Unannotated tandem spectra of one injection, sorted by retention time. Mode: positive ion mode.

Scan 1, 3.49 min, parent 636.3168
**++++ [50-100%]** 293.1988
**+++ [15-50%]** 151.0891, 179.0279, 294.2017, 308.0793
**++ [4-15%]** 139.0877, 155.0840, 162.0004, 173.0968, 177.0129, 177.1069, 233.0432, 275.1871, 591.3674
**+ [0-4%]** 99.0527, 109.0739, 130.0249, 143.9881, 152.0921, 185.0782, 186.0855, 230.0808, 291.1834, 295.2079, 309.0810, 421.2441, 489.2589

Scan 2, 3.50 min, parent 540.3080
**++++ [50-100%]** 437.2413, 496.3168
**+++ [15-50%]** 127.0074, 145.0194, 185.0785, 419.2303, 438.2448, 497.3195
**++ [4-15%]** 139.0878, 151.0893, 186.0842, 293.1995, 420.2338, 439.2467, 481.2332, 498.3227
**+ [0-4%]** 155.0846, 184.0703, 245.0688, 421.2417, 435.2264, 453.2373, 494.3014, 499.3268, 540.3074

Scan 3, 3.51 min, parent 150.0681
**++++ [50-100%]** 106.0376, 120.0547, 134.0360
**+++ [15-50%]** 107.0450, 121.0628, 135.0418
**++ [4-15%]** 79.0231, 84.0122, 91.0249, 95.0204, 105.0279, 107.0225, 122.0714, 136.0455, 150.0674
**+ [0-4%]** 77.0072, 81.0388, 92.0251, 102.0185, 103.0261, 108.0492, 118.0397, 121.0147

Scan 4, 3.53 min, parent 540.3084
**++++ [50-100%]** 437.2411, 496.3163
**+++ [15-50%]** 127.0069, 438.2449, 497.3195, 498.3301
**++ [4-15%]** 145.0195, 185.0783, 186.0853, 249.1272, 293.1987, 419.2295, 421.2448, 435.2241, 439.2476, 494.3007, 499.3336, 540.3109
**+ [0-4%]** 139.0879, 151.0885, 184.0702, 245.0679, 403.2335, 420.2347, 453.2373, 480.3203, 481.2314, 538.2959

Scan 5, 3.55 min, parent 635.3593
**++++ [50-100%]** 591.3682
**+++ [15-50%]** 185.0782, 421.2459, 437.2415, 466.3058, 592.3708, 635.3587
**++ [4-15%]** 127.0075, 186.0849, 403.2347, 422.2499, 438.2442, 467.3096, 487.2438, 532.2928, 533.2967, 548.2889, 593.3701
**+ [0-4%]** 172.0695, 238.0596, 277.2033, 293.1985, 295.2145, 404.2381, 419.2305, 423.2473, 439.2550, 465.2373, 480.3221, 510.2957, 515.2691, 549.2914, 576.2844

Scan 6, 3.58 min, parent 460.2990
**++++ [50-100%]** 460.3006
**++ [4-15%]** 396.2669, 442.2728
**+ [0-4%]** 109.0741, 121.0746, 125.0335, 130.0243, 137.0718, 147.0572, 147.0925, 148.0386, 171.0961, 173.0761, 185.0782, 198.1669, 206.1356, 244.1749, 266.1246, 275.1532, 276.1834, 277.2010, 293.1932, 295.2130, 311.2336, 312.2419, 337.2073, 342.2331, 355.2163, 360.2451, 378.2546, 383.2132, 397.2719, 424.2633, 443.2787, 457.2737, 458.2830

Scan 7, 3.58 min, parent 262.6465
**++++ [50-100%]** 127.0071, 186.0862
**+++ [15-50%]** 185.0780, 230.0795
**++ [4-15%]** 93.0408, 95.0567, 107.0583, 109.0737, 119.0592, 125.9982, 128.0093, 129.0036, 135.0933, 137.0717, 151.0888, 171.0018, 187.0890
**+ [0-4%]** 67.0214, 81.0397, 91.0242, 95.0308, 99.9932, 105.0432, 121.0758, 123.0547, 133.0769, 139.0869, 143.0033, 147.0925, 149.1097, 152.9904, 165.1070, 170.0525, 193.1389, 198.1045, 231.0812

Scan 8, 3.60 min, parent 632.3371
**++++ [50-100%]** 588.3459
**+++ [15-50%]** 179.0286, 184.0702, 186.0858, 230.0794, 291.1823, 570.3344, 589.3481
**++ [4-15%]** 127.0067, 162.0001, 171.0948, 177.0118, 185.0759, 231.0808, 233.0422, 245.0431, 267.1954, 293.1976, 308.0790, 371.1561, 511.2605, 512.2616, 571.3375, 590.3472, 591.3630, 632.3384
**+ [0-4%]** 151.0895, 155.0850, 165.0684, 293.1601, 295.2140, 366.2017, 384.2141, 469.2338, 572.3376, 614.3240

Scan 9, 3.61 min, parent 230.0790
**++++ [50-100%]** 127.0072
**++ [4-15%]** 68.0174, 99.9930, 128.0114, 137.0701, 143.0028, 157.0756, 159.0674, 186.0854, 228.1601
**+ [0-4%]** 69.0233, 91.0248, 105.0412, 109.0729, 115.0262, 117.0451, 121.0749, 124.9905, 125.9987, 128.9865, 129.0027, 131.0625, 133.0757, 143.0593, 145.0404, 145.0784, 152.9891, 159.0928, 165.1066, 170.0540, 170.0877, 174.0930, 187.0828, 198.1083, 212.1275, 213.1317

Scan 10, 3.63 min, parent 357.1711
**++++ [50-100%]** 84.0141, 130.0249
**+++ [15-50%]** 94.9950, 113.0076, 265.1318
**++ [4-15%]** 102.0272, 112.0237, 131.0280, 136.0161, 139.9925, 145.0376, 211.0540, 212.0930, 223.1276, 232.1233, 240.0892, 251.1332, 274.1372, 277.2036, 279.1313, 279.1569, 308.1358, 309.1768, 334.2105, 345.2435, 352.2217
**+ [0-4%]** 210.1046, 278.1739

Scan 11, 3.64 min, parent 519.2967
**++++ [50-100%]** 416.2304
**+++ [15-50%]** 189.1192, 291.2068, 417.2333, 421.2456, 475.3059, 476.3088, 482.2729, 500.2836, 517.3094
**++ [4-15%]** 127.0068, 130.0254, 145.0197, 176.1229, 185.0785, 202.0712, 234.1318, 256.1666, 288.1844, 290.1992, 304.2025, 371.2262, 418.2308, 419.2304, 456.2914, 464.2599, 465.2494, 478.3064, 480.3208, 483.2730, 501.2871
**+ [0-4%]** 190.1222, 292.2105, 432.2253, 477.3083, 516.3287

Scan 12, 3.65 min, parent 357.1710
**++++ [50-100%]** 84.0142, 130.0250
**+++ [15-50%]** 94.9952, 113.0078, 265.1314
**++ [4-15%]** 102.0273, 112.0232, 131.0282, 139.9927, 142.0255, 145.0377, 211.0537, 212.0933, 223.1279, 240.0897, 251.1331, 279.1318, 279.1573, 334.2103, 345.2442, 352.2214
**+ [0-4%]** 136.0158, 137.0721, 232.1238, 252.1275, 266.1292, 277.2041, 278.1730, 309.1779

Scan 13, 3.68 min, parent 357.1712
**++++ [50-100%]** 84.0141, 130.0249
**+++ [15-50%]** 94.9955, 113.0077, 139.9924, 185.0781, 265.1329
**++ [4-15%]** 93.0408, 102.0273, 107.0586, 112.0228, 121.0754, 127.0077, 137.0721, 145.0772, 147.0569, 151.0877, 155.0560, 181.0397, 181.1021, 186.0842, 211.0526, 223.1268, 232.1254, 279.1569, 294.1928, 334.2091, 337.2390, 341.0934, 345.2419, 352.2219, 355.1779, 355.2430

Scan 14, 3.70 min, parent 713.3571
**++++ [50-100%]** 359.2094, 361.2258, 375.2063, 461.2427, 584.3094, 713.3550
**+++ [15-50%]** 172.1134, 185.0787, 186.0875, 230.0802, 269.1743, 277.2017, 315.1855, 317.2001, 349.1906, 361.1894, 363.2059, 365.0953, 365.1867, 367.1989, 373.1903, 376.2064, 377.2201, 403.2413, 423.2298, 427.2593, 440.2512, 455.2500, 464.2510, 567.2853, 585.3099, 586.3094, 695.3410, 710.3874, 711.3751, 711.4153

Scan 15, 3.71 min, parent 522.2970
**++++ [50-100%]** 419.2302, 421.2452, 478.3054, 480.3204
**+++ [15-50%]** 127.0069, 145.0198, 185.0782, 420.2325, 479.3086, 481.3244
**++ [4-15%]** 176.1232, 186.0854, 263.1071, 277.2018, 281.1184, 290.1992, 291.1037, 295.2149, 309.1157, 401.2201, 416.2305, 417.2321, 422.2492, 475.3054, 476.3079, 522.3002
**+ [0-4%]** 137.0726, 146.0223, 150.1051, 184.0696, 275.1865, 403.2327, 423.2480, 465.2343, 482.3261, 520.3295

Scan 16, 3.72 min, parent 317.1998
**++++ [50-100%]** 145.0776, 147.0577, 149.0733, 155.0633, 157.0786, 163.0903, 185.0777, 197.1138, 211.1317, 227.1331, 253.1797, 315.1934, 317.2010
**+++ [15-50%]** 93.0404, 95.0570, 105.0426, 119.0595, 121.0743, 127.0072, 131.0600, 133.0762, 135.0552, 143.0619, 147.0943, 159.0934, 161.0746, 171.0587, 171.0956, 175.0912, 184.0908, 186.0833, 200.1131, 212.1826, 213.1115, 259.1288, 271.1896

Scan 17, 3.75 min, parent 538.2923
**++++ [50-100%]** 433.2463, 435.2263, 494.3010
**+++ [15-50%]** 127.0070, 417.2149, 436.2296, 495.3042, 496.3141
**++ [4-15%]** 145.0197, 185.0781, 186.0860, 319.1375, 337.1487, 415.2361, 418.2164, 419.2281, 434.2484, 437.2346, 492.3216, 497.3203, 498.3300, 538.2919
**+ [0-4%]** 143.0034, 202.0710, 291.1825, 320.1394, 338.1506, 416.2397, 421.2453, 438.2400, 439.2556, 451.2207, 477.2382, 479.2193, 493.3235, 536.3189

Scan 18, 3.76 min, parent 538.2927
**++++ [50-100%]** 435.2257, 494.3006
**+++ [15-50%]** 127.0072, 417.2148, 433.2458, 436.2279, 495.3050, 496.3160
**++ [4-15%]** 145.0196, 185.0788, 202.0707, 319.1385, 337.1479, 415.2345, 418.2177, 419.2293, 421.2435, 434.2512, 437.2345, 437.2766, 439.2558, 479.2173, 492.3209, 497.3185, 498.3301, 538.2930
**+ [0-4%]** 113.0440, 143.0038, 186.0860, 291.1829, 320.1399, 438.2430, 451.2201, 478.3057, 480.3227, 536.3214

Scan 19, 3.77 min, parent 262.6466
**++++ [50-100%]** 127.0073, 186.0859
**+++ [15-50%]** 171.0007, 185.0785, 230.0797
**++ [4-15%]** 93.0409, 95.0222, 95.0568, 105.0425, 107.0580, 109.0737, 119.0595, 121.0745, 124.9912, 125.9993, 128.0093, 133.0766, 137.0727, 147.0935, 151.0896, 152.9893, 165.1057, 170.0533, 176.1229, 187.0891, 234.1329, 261.0958
**+ [0-4%]** 91.0248, 99.9927, 129.0013, 135.0915, 143.0044, 145.0787, 217.1422, 229.0712, 231.0813

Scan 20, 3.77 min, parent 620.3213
**++++ [50-100%]** 293.1991, 359.1555, 455.2529, 540.0046
**+++ [15-50%]** 139.0879, 151.0891, 162.0002, 179.0280, 233.0425, 256.1219, 277.2020, 294.2022, 295.2139, 308.0796, 313.1473, 360.1558, 455.9843, 471.2466, 473.2628, 477.9859, 545.2878, 558.0152, 620.3231
**++ [4-15%]** 145.0373, 230.1040, 231.0271, 307.1421, 352.2217, 353.2081, 368.2176, 370.2322, 393.9657, 453.2350, 456.2566, 472.2526, 475.9890

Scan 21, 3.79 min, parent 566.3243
**++++ [50-100%]** 147.0206, 184.0704, 230.0796, 319.2162, 522.3329
**+++ [15-50%]** 127.0074, 185.0777, 186.0855, 199.0946, 212.1038, 320.2200, 504.3232, 523.3363
**++ [4-15%]** 145.0184, 148.0247, 166.1122, 177.1067, 180.1284, 198.0894, 200.0986, 205.1412, 222.1796, 231.0812, 281.1192, 282.1859, 301.2046, 308.2216, 312.2435, 445.2448, 446.2473, 476.2014, 477.2007, 505.3266, 524.3297, 563.3318, 566.3282

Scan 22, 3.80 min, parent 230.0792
**++++ [50-100%]** 127.0071
**+++ [15-50%]** 152.9890
**++ [4-15%]** 99.9936, 105.0428, 124.9916, 128.0082, 131.0604, 133.0778, 143.0022, 143.0614, 151.0904, 171.0018, 186.0861
**+ [0-4%]** 67.0108, 69.0249, 91.0246, 93.0411, 94.0251, 109.0739, 119.0590, 123.0574, 125.9984, 128.0357, 128.9888, 134.0779, 135.0552, 147.0946, 159.0572, 159.0927, 169.0808, 170.0553, 200.1051, 228.1053

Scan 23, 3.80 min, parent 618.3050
**++++ [50-100%]** 145.0374, 177.0121, 181.0405, 256.0773, 293.1989, 322.0594
**+++ [15-50%]** 130.0254, 131.0209, 151.0892, 155.0593, 182.0471, 193.0092, 194.0156, 199.0520, 247.0231, 257.0843, 274.0907, 277.2029, 295.2142, 306.0628, 312.2413, 323.0666, 359.1532, 451.2198, 453.2337, 471.2486, 477.9856, 540.0052, 615.3444
**++ [4-15%]** 99.0267, 352.2207, 368.2161, 469.2285, 480.3232, 558.0125, 616.3430

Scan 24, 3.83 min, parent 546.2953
**++++ [50-100%]** 459.2240
**+++ [15-50%]** 443.2285, 460.2270
**++ [4-15%]** 317.1978, 444.2316, 461.2250, 502.3038, 546.2955
**+ [0-4%]** 148.9914, 318.2029, 445.2294, 544.3245

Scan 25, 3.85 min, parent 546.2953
**++++ [50-100%]** 459.2239
**+++ [15-50%]** 317.1980, 443.2287, 460.2272
**++ [4-15%]** 148.9913, 318.2020, 444.2317, 461.2257, 546.2952
**+ [0-4%]** 164.9880, 445.2297, 487.2196, 502.3037, 544.3259

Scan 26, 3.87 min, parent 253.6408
**++++ [50-100%]** 127.0071
**+++ [15-50%]** 186.0860
**++ [4-15%]** 91.0252, 93.0401, 95.0569, 102.0274, 105.0425, 107.0583, 109.0724, 119.0593, 121.0760, 128.0106, 133.0771, 135.0567, 147.0575, 147.0937, 161.1105, 163.0537, 170.0551, 171.0001, 171.0962, 175.0895, 185.0783, 189.1080, 193.0672, 195.0974, 217.1052, 230.0796, 235.1174
**+ [0-4%]** 109.0390, 131.0606, 137.0720, 145.0784, 167.0638, 181.0655, 187.0892

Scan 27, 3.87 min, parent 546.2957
**++++ [50-100%]** 459.2241
**+++ [15-50%]** 317.1980, 443.2279, 460.2276, 546.2960
**++ [4-15%]** 148.9918, 184.0547, 318.2020, 444.2314, 461.2246, 502.3043, 544.3250
**+ [0-4%]** 164.9883, 445.2305, 487.2193

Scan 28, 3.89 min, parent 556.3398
**++++ [50-100%]** 512.3481
**+++ [15-50%]** 185.0779, 421.2459, 513.3523
**++ [4-15%]** 127.0073, 145.0195, 186.0839, 325.1476, 422.2492, 451.2586, 510.3327, 514.3513
**+ [0-4%]** 97.0725, 154.1114, 184.0693, 281.1194, 309.1164, 423.2470, 453.2732, 480.3230, 556.3371

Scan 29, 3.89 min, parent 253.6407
**++++ [50-100%]** 127.0072
**+++ [15-50%]** 152.9889, 171.0013, 179.0867, 186.0864, 230.0795
**++ [4-15%]** 91.0242, 93.0416, 95.0568, 105.0427, 107.0577, 109.0370, 109.0746, 119.0592, 121.0745, 123.0912, 124.9916, 128.0102, 129.0041, 133.0770, 135.0561, 137.0706, 139.0879, 147.0582, 147.0933, 151.0892, 161.1115, 171.0969, 175.0913, 185.0783, 189.1090, 193.0640, 217.1056, 223.1090, 235.1157, 249.2075

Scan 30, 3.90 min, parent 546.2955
**++++ [50-100%]** 459.2243
**+++ [15-50%]** 443.2286, 460.2273
**++ [4-15%]** 444.2319, 461.2251, 502.3041, 546.2952
**+ [0-4%]** 445.2291

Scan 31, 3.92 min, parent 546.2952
**++++ [50-100%]** 459.2240
**+++ [15-50%]** 443.2287, 460.2261
**++ [4-15%]** 127.0072, 145.0203, 185.0778, 444.2305, 447.2624, 461.2241, 502.3046, 506.3374, 546.2946
**+ [0-4%]** 184.0549, 263.0750, 313.0879, 317.1993, 380.3087, 445.2324, 526.2313, 543.3256, 544.3256

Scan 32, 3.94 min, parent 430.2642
**++++ [50-100%]** 386.2724
**+++ [15-50%]** 387.2759
**++ [4-15%]** 95.0316, 150.1044, 174.0815, 188.0987, 232.1648, 244.1655, 292.2153, 304.2158, 330.2071, 350.2502, 368.2612, 369.2638, 430.2642
**+ [0-4%]** 162.1061, 230.1482, 236.1479, 242.1498, 300.1953, 384.2560, 388.2783, 412.2551

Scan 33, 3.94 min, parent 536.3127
**++++ [50-100%]** 433.2465, 492.3218
**+++ [15-50%]** 434.2496, 493.3251
**++ [4-15%]** 127.0074, 145.0195, 384.2210, 415.2359, 435.2487, 494.3250
**+ [0-4%]** 185.0783, 281.1179, 402.2310, 416.2391, 449.2429, 536.3134

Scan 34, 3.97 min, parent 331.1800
**++++ [50-100%]** 203.0883, 329.0915
**+++ [15-50%]** 171.0599, 313.0599, 331.1795
**++ [4-15%]** 109.0742, 120.0313, 145.0420, 157.0427, 157.0797, 159.0585, 161.0744, 166.0043, 185.0783, 188.0644, 204.0914, 215.0893, 227.1261, 229.1056, 267.1597, 268.0588, 269.1768, 285.0629, 285.1710, 287.1885, 296.0560, 313.1675, 314.0663
**+ [0-4%]** 81.0398, 143.0611, 147.0579, 195.0104, 209.1159, 211.0934, 297.0615, 315.1839

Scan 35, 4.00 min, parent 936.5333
**++++ [50-100%]** 455.2531, 602.3104
**+++ [15-50%]** 456.2572, 603.3140
**++ [4-15%]** 277.2025, 370.2325, 457.2513, 473.2650, 527.2754, 604.3138
**+ [0-4%]** 293.1973, 295.2138, 335.1933, 352.2201, 353.2070, 371.2356, 528.2809, 605.3159

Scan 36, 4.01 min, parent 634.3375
**++++ [50-100%]** 455.2527
**+++ [15-50%]** 359.1549, 456.2553, 487.2795
**++ [4-15%]** 97.0727, 129.1020, 145.0375, 231.0278, 256.1223, 277.2029, 295.2153, 309.1779, 326.2058, 344.1317, 352.2208, 353.2237, 360.1578, 370.2308, 384.2497, 457.2539, 488.2837, 489.2816, 527.2767, 527.3834, 528.3846, 559.3032, 593.4078, 602.3085, 634.3417
**+ [0-4%]** 162.0004, 185.0777, 240.0883, 335.1975, 528.2776, 560.3028, 632.4138

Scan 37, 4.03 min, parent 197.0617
**++++ [50-100%]** 165.0331
**+++ [15-50%]** 109.0373
**++ [4-15%]** 79.0235, 82.9817, 95.0301, 119.0592, 137.0355, 153.0467, 156.0657, 166.0362, 195.0974
**+ [0-4%]** 81.0403, 91.0252, 92.0184, 93.0414, 94.0414, 105.0427, 107.0211, 110.9497, 115.0301, 122.0041, 135.0530, 141.0461, 143.0592, 151.0656, 152.0438, 155.0596, 163.0186, 168.0659, 182.0890

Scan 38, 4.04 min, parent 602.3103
**++++ [50-100%]** 455.2523
**+++ [15-50%]** 151.0892, 293.1986, 344.1305, 352.2211, 456.2558
**++ [4-15%]** 231.0279, 242.1060, 249.2064, 277.2031, 294.2018, 295.2148, 309.1779, 326.2044, 335.1953, 345.1352, 353.2216, 370.2323, 457.2544, 527.2756, 602.3116
**+ [0-4%]** 95.0567, 137.1085, 139.0874, 152.0922, 161.9996, 177.1071, 224.0936, 233.0416, 275.1869, 278.2057, 334.2083, 354.2204, 409.2465, 437.2419, 528.2798

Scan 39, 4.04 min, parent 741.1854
**++++ [50-100%]** 147.0208
**+++ [15-50%]** 287.0423
**++ [4-15%]** 119.0230, 148.0246, 165.0332
**+ [0-4%]** 288.0457, 353.2209

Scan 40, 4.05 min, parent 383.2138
**++++ [50-100%]** 195.0979
**+++ [15-50%]** 171.0954, 182.1338, 183.0957, 196.1011
**++ [4-15%]** 95.0571, 121.0760, 129.0453, 143.0614, 145.0779, 155.0638, 157.0782, 167.0640, 169.0801, 172.1003, 173.0867, 181.0805, 183.1375, 184.1012, 185.1115, 197.1117, 198.0975, 209.1149, 213.1204, 221.1160, 223.1308, 250.1593, 265.1805, 267.1962, 285.1477
**+ [0-4%]** 109.0733, 133.0767, 159.0940, 161.0839, 211.1291, 277.2001

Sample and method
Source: Collybia cookei
MS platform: impact HD
Run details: material: mushroom fruiting body tissue; extract: methanol; setting: wild collected, mushroom festival, rural
Project: Mount Pisgah Mushrooms 2019 Samples
Accession: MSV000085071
